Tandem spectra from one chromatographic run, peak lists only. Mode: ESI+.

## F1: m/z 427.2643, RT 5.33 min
Product m/z | abundance
--- | ---
183.079 | 3.5
254.248 | 7.0
285.241 | 100.0
286.248 | 20.0
365.208 | 4.9
405.151 | 4.5
408.250 | 6.1
425.227 | 4.9
425.288 | 3.8
427.262 | 9.8

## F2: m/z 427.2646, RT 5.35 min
Product m/z | abundance
--- | ---
216.067 | 5.1
254.248 | 12.0
285.241 | 100.0
286.243 | 18.2
365.209 | 9.5
408.245 | 11.4
409.253 | 5.2
425.195 | 4.9
425.256 | 4.9
427.260 | 13.0

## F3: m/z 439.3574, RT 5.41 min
Product m/z | abundance
--- | ---
121.099 | 13.6
219.174 | 17.1
233.991 | 13.0
299.258 | 100.0
300.260 | 20.8
405.158 | 23.5
416.194 | 21.7
421.343 | 26.6
423.328 | 13.8
439.359 | 51.1

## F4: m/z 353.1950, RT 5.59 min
Product m/z | abundance
--- | ---
127.044 | 12.9
277.003 | 20.2
293.172 | 27.6
294.168 | 14.2
313.141 | 10.8
313.184 | 20.7
314.946 | 9.4
331.191 | 27.8
351.210 | 14.2
353.196 | 100.0

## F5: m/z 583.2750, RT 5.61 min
Product m/z | abundance
--- | ---
171.137 | 14.6
201.163 | 11.6
403.206 | 10.0
461.248 | 8.1
521.271 | 23.4
522.282 | 8.7
523.254 | 19.2
580.273 | 7.2
581.293 | 99.0
583.275 | 100.0

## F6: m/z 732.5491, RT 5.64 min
Product m/z | abundance
--- | ---
89.059 | 19.9
117.092 | 50.8
133.082 | 19.3
175.135 | 19.9
297.189 | 35.2
417.229 | 22.3
419.177 | 23.2
435.230 | 25.4
657.297 | 18.7
732.554 | 100.0

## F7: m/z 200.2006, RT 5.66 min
Product m/z | abundance
--- | ---
81.064 | 2.0
85.100 | 1.4
95.086 | 2.3
108.043 | 1.5
117.110 | 2.3
141.982 | 2.4
143.086 | 2.4
146.961 | 1.7
182.164 | 1.8
200.202 | 100.0

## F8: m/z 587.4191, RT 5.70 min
Product m/z | abundance
--- | ---
89.059 | 3.9
133.086 | 4.5
177.111 | 2.4
199.169 | 100.0
200.173 | 10.3
569.390 | 21.6
570.395 | 6.5
587.419 | 17.2

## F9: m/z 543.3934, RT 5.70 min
Product m/z | abundance
--- | ---
89.059 | 3.2
133.086 | 3.6
199.169 | 100.0
200.172 | 11.7
525.363 | 16.9
526.367 | 4.9
543.393 | 7.1

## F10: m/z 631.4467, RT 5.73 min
Product m/z | abundance
--- | ---
89.058 | 4.7
133.085 | 5.4
177.113 | 2.0
199.169 | 100.0
200.173 | 11.3
613.416 | 10.4
614.421 | 4.1
631.446 | 14.1

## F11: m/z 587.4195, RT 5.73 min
Product m/z | abundance
--- | ---
89.059 | 3.6
133.086 | 5.2
177.112 | 2.3
199.169 | 100.0
200.173 | 12.4
569.390 | 16.4
570.393 | 4.6
587.420 | 12.5

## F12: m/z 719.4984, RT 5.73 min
Product m/z | abundance
--- | ---
89.059 | 5.0
133.085 | 6.1
177.110 | 2.9
199.169 | 100.0
200.172 | 9.2
701.469 | 8.1
702.471 | 2.9
719.499 | 20.9

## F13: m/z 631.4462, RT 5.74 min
Product m/z | abundance
--- | ---
89.059 | 4.7
133.085 | 5.4
177.112 | 3.1
199.169 | 100.0
200.172 | 11.8
613.418 | 13.7
614.421 | 5.1
631.446 | 14.9

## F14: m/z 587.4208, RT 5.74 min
Product m/z | abundance
--- | ---
89.059 | 4.9
133.085 | 5.6
199.169 | 100.0
200.173 | 12.3
569.391 | 15.8
570.391 | 5.6
587.419 | 14.0

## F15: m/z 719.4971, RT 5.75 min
Product m/z | abundance
--- | ---
89.059 | 7.3
133.085 | 7.9
177.112 | 2.4
199.169 | 100.0
200.173 | 13.2
701.471 | 6.3
702.467 | 2.5
719.499 | 18.6

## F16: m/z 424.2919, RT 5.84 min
Product m/z | abundance
--- | ---
85.089 | 5.4
93.073 | 6.6
171.138 | 100.0
172.139 | 29.6
199.170 | 5.4
277.008 | 7.6
385.177 | 7.2
419.178 | 22.3
421.908 | 5.7
424.288 | 25.8

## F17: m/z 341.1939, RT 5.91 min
Product m/z | abundance
--- | ---
81.071 | 6.8
85.097 | 7.5
91.059 | 5.5
135.078 | 5.7
137.097 | 5.2
185.023 | 7.9
207.183 | 5.8
234.938 | 4.8
339.278 | 8.8
341.193 | 100.0

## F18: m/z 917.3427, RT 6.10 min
Product m/z | abundance
--- | ---
129.068 | 4.3
149.023 | 16.6
193.048 | 7.4
385.097 | 6.1
577.135 | 100.0
578.140 | 29.4
579.141 | 10.9
789.986 | 8.2
820.600 | 8.5
825.532 | 4.8

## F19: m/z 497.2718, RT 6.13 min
Product m/z | abundance
--- | ---
98.975 | 11.4
133.084 | 13.6
155.008 | 31.5
161.130 | 11.9
177.119 | 11.3
227.198 | 41.8
437.258 | 19.9
495.262 | 13.1
495.330 | 18.4
497.270 | 100.0

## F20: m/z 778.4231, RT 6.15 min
Product m/z | abundance
--- | ---
89.059 | 100.0
119.085 | 71.4
133.086 | 95.0
147.112 | 71.4
339.270 | 78.9
341.244 | 79.5
701.373 | 77.0
775.475 | 71.4
776.456 | 75.1
778.427 | 82.6

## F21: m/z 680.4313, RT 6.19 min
Product m/z | abundance
--- | ---
87.043 | 31.1
89.058 | 75.3
121.064 | 26.0
133.085 | 100.0
177.111 | 65.1
221.137 | 42.9
291.232 | 24.1
678.447 | 63.6
678.779 | 52.7
680.431 | 81.6

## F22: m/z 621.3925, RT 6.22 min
Product m/z | abundance
--- | ---
85.099 | 19.4
87.042 | 25.1
89.058 | 79.4
121.063 | 24.4
133.084 | 100.0
177.109 | 44.2
221.136 | 21.6
291.232 | 25.9
615.720 | 21.1
621.394 | 30.1

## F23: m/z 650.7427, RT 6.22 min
Product m/z | abundance
--- | ---
87.042 | 25.9
89.058 | 83.0
121.064 | 24.6
133.085 | 100.0
166.089 | 21.9
177.111 | 61.0
221.137 | 37.1
247.204 | 33.5
291.229 | 33.9
650.741 | 55.6

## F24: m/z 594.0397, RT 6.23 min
Product m/z | abundance
--- | ---
85.099 | 28.6
89.058 | 84.7
121.064 | 20.3
133.085 | 100.0
177.111 | 69.4
221.139 | 33.4
291.230 | 33.7
586.367 | 23.3
592.042 | 31.2
592.377 | 29.4

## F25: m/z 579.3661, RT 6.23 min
Product m/z | abundance
--- | ---
85.100 | 28.3
87.042 | 20.9
89.058 | 90.4
121.063 | 23.6
124.079 | 25.1
133.084 | 100.0
177.110 | 78.3
221.137 | 28.5
291.229 | 25.6
571.688 | 20.7

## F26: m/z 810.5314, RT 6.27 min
Product m/z | abundance
--- | ---
87.043 | 11.6
89.058 | 27.0
121.064 | 8.9
133.085 | 31.2
177.110 | 22.7
247.205 | 23.4
291.231 | 19.1
802.020 | 10.5
804.491 | 6.4
810.534 | 100.0

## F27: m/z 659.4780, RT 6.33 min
Product m/z | abundance
--- | ---
89.059 | 5.1
133.085 | 6.6
177.112 | 3.7
227.201 | 100.0
228.204 | 14.3
641.448 | 15.7
642.452 | 5.4
659.478 | 26.5

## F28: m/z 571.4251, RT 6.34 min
Product m/z | abundance
--- | ---
89.059 | 3.6
133.085 | 5.0
177.112 | 2.6
227.201 | 100.0
228.204 | 15.5
553.395 | 16.8
554.398 | 5.2
571.424 | 10.5

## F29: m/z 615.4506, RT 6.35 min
Product m/z | abundance
--- | ---
89.059 | 4.8
133.085 | 5.6
177.111 | 3.3
227.200 | 100.0
228.204 | 15.3
597.421 | 19.2
598.424 | 6.8
615.450 | 21.2

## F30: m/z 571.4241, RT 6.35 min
Product m/z | abundance
--- | ---
89.059 | 4.2
133.085 | 4.7
177.111 | 2.3
227.200 | 100.0
228.204 | 14.7
553.395 | 15.7
554.397 | 5.5
571.424 | 10.3

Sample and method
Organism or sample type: Homo sapiens
MS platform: maXis
Study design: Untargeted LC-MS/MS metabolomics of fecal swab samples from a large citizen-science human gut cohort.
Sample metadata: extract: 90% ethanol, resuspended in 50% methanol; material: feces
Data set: AmericanGut3K dataset
